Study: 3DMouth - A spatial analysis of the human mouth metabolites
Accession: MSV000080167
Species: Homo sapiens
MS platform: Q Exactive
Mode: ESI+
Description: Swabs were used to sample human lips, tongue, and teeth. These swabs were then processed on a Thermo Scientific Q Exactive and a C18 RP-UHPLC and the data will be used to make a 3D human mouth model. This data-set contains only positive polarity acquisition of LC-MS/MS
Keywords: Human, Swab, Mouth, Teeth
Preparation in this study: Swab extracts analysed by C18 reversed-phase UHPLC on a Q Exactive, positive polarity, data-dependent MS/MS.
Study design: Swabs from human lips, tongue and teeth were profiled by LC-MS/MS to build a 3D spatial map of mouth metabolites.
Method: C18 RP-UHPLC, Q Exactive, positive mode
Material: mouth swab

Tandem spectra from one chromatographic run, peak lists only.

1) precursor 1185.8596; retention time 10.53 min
#1 m/z: 89.061 | I: 2
#2 m/z: 95.017 | I: 3
#3 m/z: 103.076 | I: 36
#4 m/z: 133.087 | I: 3
#5 m/z: 147.101 | I: 9
#6 m/z: 309.285 | I: 3
#7 m/z: 310.287 | I: 4
#8 m/z: 311.296 | I: 3
#9 m/z: 903.610 | I: 5
#10 m/z: 1185.856 | I: 100

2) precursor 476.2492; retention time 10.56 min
#1 m/z: 83.050 | I: 7
#2 m/z: 111.045 | I: 14
#3 m/z: 155.070 | I: 100
#4 m/z: 173.081 | I: 23
#5 m/z: 200.237 | I: 95
#6 m/z: 201.244 | I: 23
#7 m/z: 217.111 | I: 20
#8 m/z: 389.187 | I: 12
#9 m/z: 433.206 | I: 83
#10 m/z: 434.209 | I: 24

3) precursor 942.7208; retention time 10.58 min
#1 m/z: 85.102 | I: 5
#2 m/z: 89.060 | I: 7
#3 m/z: 103.076 | I: 36
#4 m/z: 147.103 | I: 7
#5 m/z: 247.205 | I: 6
#6 m/z: 291.232 | I: 6
#7 m/z: 309.246 | I: 5
#8 m/z: 309.278 | I: 100
#9 m/z: 310.282 | I: 21
#10 m/z: 942.721 | I: 5

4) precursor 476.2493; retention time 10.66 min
#1 m/z: 90.978 | I: 4
#2 m/z: 111.045 | I: 10
#3 m/z: 155.070 | I: 100
#4 m/z: 173.081 | I: 24
#5 m/z: 200.240 | I: 72
#6 m/z: 201.241 | I: 22
#7 m/z: 217.110 | I: 18
#8 m/z: 389.187 | I: 12
#9 m/z: 433.206 | I: 70
#10 m/z: 434.219 | I: 15

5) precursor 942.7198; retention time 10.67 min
#1 m/z: 85.102 | I: 5
#2 m/z: 89.060 | I: 8
#3 m/z: 103.076 | I: 40
#4 m/z: 147.101 | I: 8
#5 m/z: 247.205 | I: 6
#6 m/z: 291.232 | I: 6
#7 m/z: 309.246 | I: 5
#8 m/z: 309.279 | I: 100
#9 m/z: 310.282 | I: 22
#10 m/z: 942.720 | I: 6

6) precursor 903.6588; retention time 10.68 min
#1 m/z: 89.060 | I: 7
#2 m/z: 103.076 | I: 72
#3 m/z: 104.079 | I: 4
#4 m/z: 133.088 | I: 4
#5 m/z: 147.047 | I: 4
#6 m/z: 147.102 | I: 13
#7 m/z: 253.216 | I: 9
#8 m/z: 255.232 | I: 4
#9 m/z: 309.279 | I: 8
#10 m/z: 903.652 | I: 100

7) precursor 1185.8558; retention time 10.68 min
#1 m/z: 89.060 | I: 6
#2 m/z: 95.017 | I: 4
#3 m/z: 103.076 | I: 50
#4 m/z: 133.087 | I: 3
#5 m/z: 147.048 | I: 3
#6 m/z: 147.102 | I: 6
#7 m/z: 225.046 | I: 2
#8 m/z: 309.284 | I: 3
#9 m/z: 903.617 | I: 4
#10 m/z: 1185.856 | I: 100

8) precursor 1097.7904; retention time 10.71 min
#1 m/z: 87.046 | I: 3
#2 m/z: 89.060 | I: 5
#3 m/z: 95.017 | I: 3
#4 m/z: 103.076 | I: 55
#5 m/z: 133.087 | I: 3
#6 m/z: 147.049 | I: 3
#7 m/z: 147.103 | I: 9
#8 m/z: 299.065 | I: 3
#9 m/z: 815.556 | I: 4
#10 m/z: 1097.804 | I: 100

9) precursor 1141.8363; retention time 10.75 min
#1 m/z: 87.045 | I: 2
#2 m/z: 89.061 | I: 4
#3 m/z: 95.017 | I: 3
#4 m/z: 103.076 | I: 39
#5 m/z: 147.102 | I: 7
#6 m/z: 309.281 | I: 3
#7 m/z: 310.285 | I: 2
#8 m/z: 859.578 | I: 2
#9 m/z: 860.590 | I: 2
#10 m/z: 1141.829 | I: 100

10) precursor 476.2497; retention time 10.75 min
#1 m/z: 111.045 | I: 5
#2 m/z: 155.070 | I: 54
#3 m/z: 156.075 | I: 3
#4 m/z: 173.081 | I: 13
#5 m/z: 200.237 | I: 100
#6 m/z: 201.240 | I: 22
#7 m/z: 217.110 | I: 10
#8 m/z: 389.188 | I: 7
#9 m/z: 433.207 | I: 43
#10 m/z: 434.210 | I: 12

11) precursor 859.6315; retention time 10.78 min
#1 m/z: 89.061 | I: 4
#2 m/z: 103.076 | I: 52
#3 m/z: 104.080 | I: 2
#4 m/z: 147.049 | I: 3
#5 m/z: 147.103 | I: 9
#6 m/z: 225.045 | I: 2
#7 m/z: 253.219 | I: 1
#8 m/z: 299.065 | I: 2
#9 m/z: 773.533 | I: 2
#10 m/z: 859.626 | I: 100

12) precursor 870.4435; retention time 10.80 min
#1 m/z: 89.061 | I: 5
#2 m/z: 90.977 | I: 40
#3 m/z: 103.076 | I: 91
#4 m/z: 147.101 | I: 14
#5 m/z: 158.964 | I: 58
#6 m/z: 226.951 | I: 100
#7 m/z: 294.941 | I: 7
#8 m/z: 362.925 | I: 22
#9 m/z: 430.914 | I: 16
#10 m/z: 451.256 | I: 5
